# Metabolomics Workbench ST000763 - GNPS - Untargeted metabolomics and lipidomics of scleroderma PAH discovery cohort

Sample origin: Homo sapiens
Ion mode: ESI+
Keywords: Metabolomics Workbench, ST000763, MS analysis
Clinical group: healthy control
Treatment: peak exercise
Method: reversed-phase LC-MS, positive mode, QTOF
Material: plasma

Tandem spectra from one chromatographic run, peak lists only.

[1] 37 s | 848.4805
BIG PEAKS (above 25% of base peak): [416.215,415.211,417.218,433.242,432.238,434.244]
MID-SIZE PEAKS (5-25%): [119.086,281.138,120.089,282.142]
SMALL PEAKS (below 5%): [135.081]

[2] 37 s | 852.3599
BIG PEAKS (above 25% of base peak): [437.192,438.196]

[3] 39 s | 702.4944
BIG PEAKS (above 25% of base peak): [288.288]
MID-SIZE PEAKS (5-25%): [415.209,702.487,432.238]

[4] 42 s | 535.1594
BIG PEAKS (above 25% of base peak): [535.164,453.170]
MID-SIZE PEAKS (5-25%): [437.192,88.113]
SMALL PEAKS (below 5%): [206.992,414.951,475.156,518.278,465.180,256.964,119.085,411.092,401.087,180.980,120.097,393.074,475.278,518.249,401.103]

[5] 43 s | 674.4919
BIG PEAKS (above 25% of base peak): [415.212,437.195,459.281,657.481,432.235,438.197]
MID-SIZE PEAKS (5-25%): [327.203,283.175,371.222,639.468,133.085,291.216,460.268,119.087,117.092,260.203,239.150,349.264,89.062,545.319,59.054,177.110,290.272,175.136,288.254,416.219,295.119,419.334]

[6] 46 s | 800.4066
BIG PEAKS (above 25% of base peak): [415.211,369.180,800.412,386.208,432.237]
MID-SIZE PEAKS (5-25%): [313.120,119.086,281.136]

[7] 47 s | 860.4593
BIG PEAKS (above 25% of base peak): [429.227,446.253,860.451]
MID-SIZE PEAKS (5-25%): [415.212,432.238,119.086]
SMALL PEAKS (below 5%): [133.102]

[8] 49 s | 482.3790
BIG PEAKS (above 25% of base peak): [482.372,447.345,465.355,429.336,411.327,422.221]
MID-SIZE PEAKS (5-25%): [401.339,279.232,283.180,387.332,421.219,303.233,383.329]
SMALL PEAKS (below 5%): [288.152,419.356,119.087,393.307,133.088,95.087,405.334,283.166]

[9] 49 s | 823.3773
BIG PEAKS (above 25% of base peak): [437.194,823.380,409.170]
MID-SIZE PEAKS (5-25%): [438.196,439.201,408.186,407.182]

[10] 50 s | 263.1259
BIG PEAKS (above 25% of base peak): [133.066,143.018,104.990,143.056,203.119,101.010,203.103,83.000,95.048,203.076,161.063,105.073]
MID-SIZE PEAKS (5-25%): [95.088,157.092,246.177,246.193,221.109,123.118,171.118,128.063,245.099,245.223,137.048,55.056,81.075,214.153,203.069,179.038]

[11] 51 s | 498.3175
BIG PEAKS (above 25% of base peak): [498.312,102.128]
MID-SIZE PEAKS (5-25%): [438.193,481.370,283.176,100.113]
SMALL PEAKS (below 5%): [463.348,372.966,101.110,445.329,133.084,295.224,185.152,437.190,89.063,399.206,364.127]

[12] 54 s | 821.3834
BIG PEAKS (above 25% of base peak): [437.193,407.183,821.385]

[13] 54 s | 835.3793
BIG PEAKS (above 25% of base peak): [421.207,437.192]

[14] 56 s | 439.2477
BIG PEAKS (above 25% of base peak): [119.085,439.246,261.112]
MID-SIZE PEAKS (5-25%): [133.063,403.323,338.211,305.122,305.172,239.145,111.042,385.305,421.341,319.154]
SMALL PEAKS (below 5%): [263.130,304.124,421.221]

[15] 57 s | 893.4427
BIG PEAKS (above 25% of base peak): [479.239,893.442]
MID-SIZE PEAKS (5-25%): [437.190,497.314]
SMALL PEAKS (below 5%): [831.186]

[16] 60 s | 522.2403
BIG PEAKS (above 25% of base peak): [449.148,522.245,393.084,505.223]
MID-SIZE PEAKS (5-25%): [337.024,105.070]

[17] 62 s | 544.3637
BIG PEAKS (above 25% of base peak): [88.114,184.073,457.290]
MID-SIZE PEAKS (5-25%): [526.327,185.075,456.292]
SMALL PEAKS (below 5%): [119.085,186.077]

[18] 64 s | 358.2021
BIG PEAKS (above 25% of base peak): [341.093,358.201,256.967]
MID-SIZE PEAKS (5-25%): [313.142,149.025,341.231,173.131,229.041,309.213,88.113,196.917,323.287]
SMALL PEAKS (below 5%): [341.177,167.083,239.069,205.087]

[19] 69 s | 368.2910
BIG PEAKS (above 25% of base peak): [102.128,88.113,89.116]
MID-SIZE PEAKS (5-25%): [351.241,333.274,333.283,201.114,201.133,90.122,351.172,315.245]
SMALL PEAKS (below 5%): [233.055,127.084,350.304,267.172]

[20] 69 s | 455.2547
BIG PEAKS (above 25% of base peak): [455.252,59.063]
SMALL PEAKS (below 5%): [119.088,219.172]

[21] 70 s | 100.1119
BIG PEAKS (above 25% of base peak): [55.058,100.114,83.088]
SMALL PEAKS (below 5%): [55.079,53.040]

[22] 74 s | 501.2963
BIG PEAKS (above 25% of base peak): [501.296]
MID-SIZE PEAKS (5-25%): [59.063]
SMALL PEAKS (below 5%): [433.119,417.102,456.254,419.196,499.719]

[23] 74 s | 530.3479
BIG PEAKS (above 25% of base peak): [530.344,88.114]
MID-SIZE PEAKS (5-25%): [281.250,389.269,317.272]
SMALL PEAKS (below 5%): [263.239,299.254,477.391,479.188,513.412,470.155,471.246,495.394,100.111,431.177,249.109,119.088,203.173]

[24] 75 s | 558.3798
BIG PEAKS (above 25% of base peak): [558.378,499.223,319.198]
MID-SIZE PEAKS (5-25%): [502.265,88.114,104.109,523.430]
SMALL PEAKS (below 5%): [162.951,455.182,143.116,86.097,443.187,541.393,505.416]

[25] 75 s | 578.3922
BIG PEAKS (above 25% of base peak): [520.339]
MID-SIZE PEAKS (5-25%): [578.393,184.073,502.330]

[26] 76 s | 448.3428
BIG PEAKS (above 25% of base peak): [431.175]
MID-SIZE PEAKS (5-25%): [448.341,375.113,223.052,319.051]
SMALL PEAKS (below 5%): [279.115]

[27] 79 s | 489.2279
BIG PEAKS (above 25% of base peak): [489.229]
MID-SIZE PEAKS (5-25%): [59.063,416.217,472.271,249.116]
SMALL PEAKS (below 5%): [119.088,250.115,392.348,471.342,398.210,418.380,133.059,281.147,231.106,472.298,431.176,120.092,232.110,409.377,105.071,472.335,134.068]

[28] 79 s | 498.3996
BIG PEAKS (above 25% of base peak): [498.396,184.073,327.203]
MID-SIZE PEAKS (5-25%): [481.373,185.078,133.088,186.076,89.062,480.343]
SMALL PEAKS (below 5%): [177.109,283.175,463.343,372.976,287.259,221.139,344.940,151.096,295.223,125.000,438.194]

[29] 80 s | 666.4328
BIG PEAKS (above 25% of base peak): [666.428]
MID-SIZE PEAKS (5-25%): [184.073]
SMALL PEAKS (below 5%): [88.114,664.291,622.285,649.409]

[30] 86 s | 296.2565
BIG PEAKS (above 25% of base peak): [296.259,149.023]
MID-SIZE PEAKS (5-25%): [279.161,279.234,254.148,205.083]
SMALL PEAKS (below 5%): [166.005,279.178,195.074,184.019,212.104,170.095,199.163,88.077,240.086,131.085,209.161,84.082,195.121,59.063,95.088,278.221,88.113,121.031,98.098]

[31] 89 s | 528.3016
BIG PEAKS (above 25% of base peak): [387.290,510.304]
MID-SIZE PEAKS (5-25%): [511.406,356.288,279.225,493.390,469.270,283.263,59.064,201.112,184.073]
SMALL PEAKS (below 5%): [240.095,496.332,511.313,119.086,88.111,231.158]

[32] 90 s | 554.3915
BIG PEAKS (above 25% of base peak): [496.340]
MID-SIZE PEAKS (5-25%): [184.074,554.394,478.330]

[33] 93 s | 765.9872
BIG PEAKS (above 25% of base peak): [518.322,765.986]
MID-SIZE PEAKS (5-25%): [459.247]

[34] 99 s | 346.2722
BIG PEAKS (above 25% of base peak): [346.275,329.006]
MID-SIZE PEAKS (5-25%): [98.985,252.997,174.992,251.000,176.991]
SMALL PEAKS (below 5%): [329.081,311.300,329.253,131.086]

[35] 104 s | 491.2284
BIG PEAKS (above 25% of base peak): [435.169,491.231,229.003]
MID-SIZE PEAKS (5-25%): [183.040,379.103,165.030]
SMALL PEAKS (below 5%): [417.163]

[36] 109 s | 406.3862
BIG PEAKS (above 25% of base peak): [88.113,406.389]
MID-SIZE PEAKS (5-25%): [371.291,297.083]

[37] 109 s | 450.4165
BIG PEAKS (above 25% of base peak): [450.413,88.113,433.153]
MID-SIZE PEAKS (5-25%): [433.339]
SMALL PEAKS (below 5%): [397.298,432.366,415.318,432.350,408.231]

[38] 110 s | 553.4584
BIG PEAKS (above 25% of base peak): [553.461,88.113,497.086]
MID-SIZE PEAKS (5-25%): [59.062,536.396,89.117,510.273,473.358,238.173,536.306,491.301,433.119,517.449,471.382,500.409,480.317,471.362,325.212,535.449,319.198,536.441,223.178,497.125,428.347,518.395,119.086,235.148,493.321]

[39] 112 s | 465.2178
BIG PEAKS (above 25% of base peak): [235.148,331.143,465.215,220.123]
MID-SIZE PEAKS (5-25%): [237.163,281.108,313.135,197.071,223.147,119.086,299.114,448.344,225.067,259.013]
SMALL PEAKS (below 5%): [448.248,195.115]

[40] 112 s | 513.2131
BIG PEAKS (above 25% of base peak): [457.152,513.215]
MID-SIZE PEAKS (5-25%): [184.072]
SMALL PEAKS (below 5%): [495.356,186.078]

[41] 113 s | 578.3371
BIG PEAKS (above 25% of base peak): [578.337]
MID-SIZE PEAKS (5-25%): [88.113,435.171]
SMALL PEAKS (below 5%): [449.152,518.260,457.196,229.003,529.324,393.092,560.470,491.251,298.281,183.043,533.287,184.068]

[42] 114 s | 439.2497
BIG PEAKS (above 25% of base peak): [319.194,439.247]
MID-SIZE PEAKS (5-25%): [379.215,135.081]
SMALL PEAKS (below 5%): [207.098,263.132,320.199]

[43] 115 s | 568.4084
BIG PEAKS (above 25% of base peak): [510.355]
MID-SIZE PEAKS (5-25%): [568.408,184.073,492.346]

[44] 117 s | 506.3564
BIG PEAKS (above 25% of base peak): [506.360,433.153,377.091,489.217]
MID-SIZE PEAKS (5-25%): [321.028,335.177,279.114]
SMALL PEAKS (below 5%): [271.204]

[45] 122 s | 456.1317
BIG PEAKS (above 25% of base peak): [456.137,399.079,415.110]
MID-SIZE PEAKS (5-25%): [299.028,433.119]
SMALL PEAKS (below 5%): [369.068,359.049]

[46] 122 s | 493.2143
BIG PEAKS (above 25% of base peak): [433.154,377.092,335.177]
MID-SIZE PEAKS (5-25%): [321.030,279.115,223.053,271.206,215.143,493.212]

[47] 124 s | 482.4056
BIG PEAKS (above 25% of base peak): [482.402,283.175,465.378,133.086]
MID-SIZE PEAKS (5-25%): [89.061,177.112]

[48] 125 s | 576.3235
BIG PEAKS (above 25% of base peak): [576.322,88.114,531.274]
MID-SIZE PEAKS (5-25%): [119.086,397.199,263.126]
SMALL PEAKS (below 5%): [133.065,411.180,307.118]

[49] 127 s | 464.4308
BIG PEAKS (above 25% of base peak): [464.431,88.114,171.137,292.301,310.311]
MID-SIZE PEAKS (5-25%): [446.304,447.339,429.338,390.277]
SMALL PEAKS (below 5%): [198.055]

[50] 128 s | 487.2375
BIG PEAKS (above 25% of base peak): [487.236,235.108]
MID-SIZE PEAKS (5-25%): [281.069,217.099]
SMALL PEAKS (below 5%): [151.051,444.246,133.040,431.176,485.687]

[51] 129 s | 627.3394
BIG PEAKS (above 25% of base peak): [627.345,97.077]
MID-SIZE PEAKS (5-25%): [610.245,139.124]
SMALL PEAKS (below 5%): [610.484,507.310,574.438,371.260,567.415,371.232,592.468,569.245,567.269,567.328,554.215,553.260,546.478,133.063,511.212]
